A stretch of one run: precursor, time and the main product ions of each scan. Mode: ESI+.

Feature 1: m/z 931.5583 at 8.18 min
350.206 100
154.085 30
351.207 26
520.311 24
282.182 14
761.447 12
435.258 10
608.373 7
846.508 6
141.073 6

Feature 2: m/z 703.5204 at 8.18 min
703.520 100
351.196 4
72.079 4
513.869 2
275.169 1
477.167 1
268.168 1

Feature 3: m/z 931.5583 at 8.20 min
931.558 100
350.207 37
846.508 31
761.449 19
762.453 13
520.314 12
154.084 9
351.210 9
634.385 8
847.516 7

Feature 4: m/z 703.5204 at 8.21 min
703.520 100
154.085 5
657.383 4
268.160 3
668.376 3
55.054 2
693.424 1
480.315 1
436.373 1
350.208 1

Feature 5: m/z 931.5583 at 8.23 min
931.559 100
846.500 42
350.204 32
762.454 23
520.310 21
351.209 20
412.255 17
761.446 12
300.201 11
633.393 11

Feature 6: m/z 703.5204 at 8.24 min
703.520 100
688.440 5
631.642 4
586.962 4
402.762 3
351.205 2
520.306 2
541.272 2
635.128 1
568.795 1

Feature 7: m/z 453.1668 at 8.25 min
453.173 100
145.099 54
283.169 44
395.327 30
371.255 24

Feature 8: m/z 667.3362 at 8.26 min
667.336 100
303.899 8
199.047 6
653.234 5
86.094 5
553.802 4
616.854 4
649.411 3
532.747 3
519.267 2

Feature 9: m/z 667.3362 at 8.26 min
171.055 100
301.115 41
463.199 24
55.054 23
82.072 20
519.265 19
125.069 16
188.106 14
465.061 12
650.318 11

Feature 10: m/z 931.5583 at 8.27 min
931.559 100
846.503 30
350.211 28
761.454 24
351.205 20
154.085 18
634.401 17
847.504 17
412.246 9
693.435 9

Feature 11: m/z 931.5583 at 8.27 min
350.207 100
282.182 27
435.259 24
520.309 24
154.086 23
351.210 22
239.137 15
847.505 11
351.184 10
523.322 10

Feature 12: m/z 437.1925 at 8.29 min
437.196 100
140.933 31

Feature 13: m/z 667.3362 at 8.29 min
667.335 100
222.146 11
588.337 10
405.143 8
649.340 5
301.182 5
177.110 4
517.850 3
191.092 3
556.291 2

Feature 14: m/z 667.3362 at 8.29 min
667.338 100
171.052 44
265.104 35
649.331 33
301.120 29
522.261 24
64.977 20
154.085 19
267.130 15
470.322 13

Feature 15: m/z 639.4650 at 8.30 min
639.463 100
221.079 12
127.038 10
558.137 10
508.899 7
464.237 5
509.393 4
308.151 4
480.222 4
351.132 4

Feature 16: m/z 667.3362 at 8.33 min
667.337 100
208.166 10
652.381 7
622.760 6
650.344 3

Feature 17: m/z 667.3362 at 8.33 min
667.337 100
649.323 94
650.331 48
70.064 35
651.312 29
625.363 24
372.196 22
401.273 21
172.042 21
141.073 21

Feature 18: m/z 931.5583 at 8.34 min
931.560 100
846.501 34
520.316 20
761.452 11
633.399 11
847.510 11
762.461 10
704.427 10
778.488 10
84.080 8

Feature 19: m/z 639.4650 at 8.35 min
639.466 100
633.797 10
228.193 6
362.699 4
631.908 4
556.296 3
573.250 3
574.502 2
544.300 1
274.881 1

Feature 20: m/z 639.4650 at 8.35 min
639.467 100
152.069 38
315.162 33
58.065 26
491.373 23
170.078 20
232.131 20
509.394 18
621.443 17
622.457 17

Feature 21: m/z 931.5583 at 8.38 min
931.562 100
846.507 85
350.208 44
761.450 24
436.255 23
522.318 17
154.085 16
635.398 12
756.610 12
633.395 10

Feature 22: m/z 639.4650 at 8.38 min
639.464 100
232.132 11
575.254 7
622.380 7
609.853 6
623.383 5
263.235 4
152.068 3
544.300 2

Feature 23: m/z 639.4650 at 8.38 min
639.467 100
430.233 24
315.160 24
195.146 22
481.283 16
58.960 15
624.462 14
481.253 12
478.154 10
524.022 9

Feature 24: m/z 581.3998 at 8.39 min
581.398 100
268.159 32
466.298 28
322.212 23
510.251 20
438.310 18
317.247 16
515.182 12
84.081 11
381.249 10

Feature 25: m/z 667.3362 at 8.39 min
667.332 100
570.814 16
283.109 10
649.332 10
633.448 10
373.210 5
626.915 4
442.748 2

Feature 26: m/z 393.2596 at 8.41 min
393.262 100
222.057 11
165.091 9
377.324 8
348.855 5
171.117 4
108.054 3
339.222 1

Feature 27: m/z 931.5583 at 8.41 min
931.559 100
350.209 24
761.453 15
670.300 14
846.498 14
914.552 14
633.394 13
521.321 12
848.511 9
634.400 8

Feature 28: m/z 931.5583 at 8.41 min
350.207 100
351.210 26
154.085 15
520.308 15
282.183 15
762.463 13
693.425 13
761.455 12
239.135 10
412.257 9

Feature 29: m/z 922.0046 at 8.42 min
922.006 100
173.081 27
835.663 7
860.659 4
254.302 3
876.565 3
904.908 1

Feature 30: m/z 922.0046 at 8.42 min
922.010 100
678.795 17
431.941 17
902.048 16
677.968 14
789.995 13
789.946 13
331.090 12
422.336 8
856.943 7

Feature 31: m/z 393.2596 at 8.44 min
393.258 100
193.081 10
69.069 10
353.083 8
283.203 4
243.166 4
215.197 3
64.976 2
200.112 2
225.161 1

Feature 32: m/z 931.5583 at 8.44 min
931.557 100
350.202 34
520.305 18
761.451 17
916.496 15
633.398 14
301.208 11
886.692 11
239.140 10
794.959 10

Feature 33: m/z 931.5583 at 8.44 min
350.206 100
154.085 50
197.127 44
351.208 42
84.081 41
283.181 23
633.389 17
634.383 16
85.082 14
240.141 14

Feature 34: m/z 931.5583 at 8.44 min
84.080 100
154.085 97
350.206 38
126.091 37
282.181 29
239.137 29
169.133 27
155.088 21
140.070 16
197.130 15

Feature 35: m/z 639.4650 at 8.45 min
639.465 100
506.269 14
594.133 7
425.310 7
450.247 7
337.267 5
596.425 4
308.169 3
325.278 2
272.287 2

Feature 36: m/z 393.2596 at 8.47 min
393.259 100
261.161 19
251.171 13
336.202 10
221.130 9
348.844 6
343.265 6
289.199 6
107.084 5
256.905 5

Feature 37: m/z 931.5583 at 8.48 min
931.560 100
350.204 55
761.465 36
847.507 31
887.891 20
494.330 20
351.206 17
852.724 15
779.501 13
634.391 12

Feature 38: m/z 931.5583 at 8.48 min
350.206 100
84.081 26
520.307 20
351.208 18
412.252 11
282.178 10
694.422 10
154.085 8
126.091 7
127.094 6

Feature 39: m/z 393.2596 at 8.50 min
393.260 100
99.079 20
97.100 13
85.063 12
321.219 8
257.911 8
90.974 8
123.080 8
375.228 8
378.389 7

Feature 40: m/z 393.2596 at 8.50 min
186.920 100
107.082 94
80.057 64
234.134 61
93.068 51
202.128 49
167.104 32
119.046 31
184.096 29
259.146 29

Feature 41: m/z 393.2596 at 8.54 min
393.260 100
256.179 23
163.112 10
378.378 8
191.140 7
199.066 7
330.837 5

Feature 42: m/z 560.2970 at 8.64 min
560.297 100
473.191 6
544.285 4
496.320 3
81.071 3
131.084 3
136.928 2
495.041 2
184.072 1

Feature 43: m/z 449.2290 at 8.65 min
449.228 100
315.809 8
327.212 5
265.138 4
371.186 3
250.135 2
175.123 1
372.179 1

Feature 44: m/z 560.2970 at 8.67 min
560.296 100
503.265 10
397.244 9
517.843 8
369.904 7
337.272 5
545.257 4
552.413 3
544.738 2
549.403 1

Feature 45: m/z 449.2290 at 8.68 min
449.230 100
371.180 6
297.144 5
421.231 4
184.068 4
372.319 3

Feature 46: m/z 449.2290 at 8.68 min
155.109 100
227.150 86
55.054 81
234.148 49
278.219 41
191.938 36
224.805 34
224.823 7

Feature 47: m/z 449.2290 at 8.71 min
449.231 100
337.123 43
434.358 18
83.051 17
334.314 16
342.765 15
156.024 14
406.238 7
406.796 7
369.775 5

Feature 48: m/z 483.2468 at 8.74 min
483.246 100
146.981 21
215.141 6
112.119 3
337.271 3
176.990 3
348.907 2
338.280 2
147.985 2
439.457 2

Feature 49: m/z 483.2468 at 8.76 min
483.247 100
146.981 23
337.274 10
439.220 9
149.129 3
395.295 3
338.275 3
417.151 3
109.098 2
359.253 2

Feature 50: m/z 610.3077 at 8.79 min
542.321 100
543.322 44
483.250 34
104.106 23
105.111 12
222.148 11
544.320 9
570.429 8
194.150 8
546.345 6

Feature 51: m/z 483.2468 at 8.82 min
483.247 100
146.980 17
337.270 11
439.166 6
370.832 4
359.259 3
360.260 3
439.226 3
109.098 3
338.277 2

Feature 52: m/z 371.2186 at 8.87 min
371.217 100
353.210 11
354.211 5
133.083 3
284.693 3
113.059 1
289.217 1
353.663 1
162.133 1

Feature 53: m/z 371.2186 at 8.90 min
371.218 100
353.206 12
355.208 4
354.210 3
308.089 2
369.200 2
133.086 1
218.157 1
235.176 1
335.200 1

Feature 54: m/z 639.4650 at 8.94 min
639.466 100
315.163 41
621.454 21
622.461 18
509.393 11
511.394 11
197.090 9
316.168 9
623.469 9
604.453 8

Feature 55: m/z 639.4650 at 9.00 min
639.466 100
315.168 4
316.162 4
439.230 3
443.234 3
621.454 3
509.399 2
535.315 2
240.168 2
479.192 2

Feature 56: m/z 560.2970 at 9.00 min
560.297 100
543.282 20
373.069 18
329.183 15
454.221 15
486.348 14
410.209 11
268.122 9
172.064 9
542.294 8

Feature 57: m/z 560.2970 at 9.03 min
560.297 100
477.280 5
499.177 4
546.371 3
410.197 2
455.177 2
544.301 2
515.939 1
544.437 1
544.487 1

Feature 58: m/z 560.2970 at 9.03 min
560.297 100
552.831 13
251.121 12
544.293 10
154.059 8
485.261 6
221.057 6
220.882 5
542.285 5
408.192 4

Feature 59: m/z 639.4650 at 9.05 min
639.464 100
315.161 34
621.457 20
510.397 15
509.392 9
297.155 9
622.458 5
566.413 5
569.344 5
279.200 4

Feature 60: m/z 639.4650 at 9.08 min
639.465 100
621.459 5
427.304 4
637.003 3
553.648 3
510.390 3
596.162 3
572.282 3
223.114 2
182.939 2

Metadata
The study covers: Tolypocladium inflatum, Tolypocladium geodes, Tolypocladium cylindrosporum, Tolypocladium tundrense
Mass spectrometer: 6545 Q-TOF LC/MS
Preparation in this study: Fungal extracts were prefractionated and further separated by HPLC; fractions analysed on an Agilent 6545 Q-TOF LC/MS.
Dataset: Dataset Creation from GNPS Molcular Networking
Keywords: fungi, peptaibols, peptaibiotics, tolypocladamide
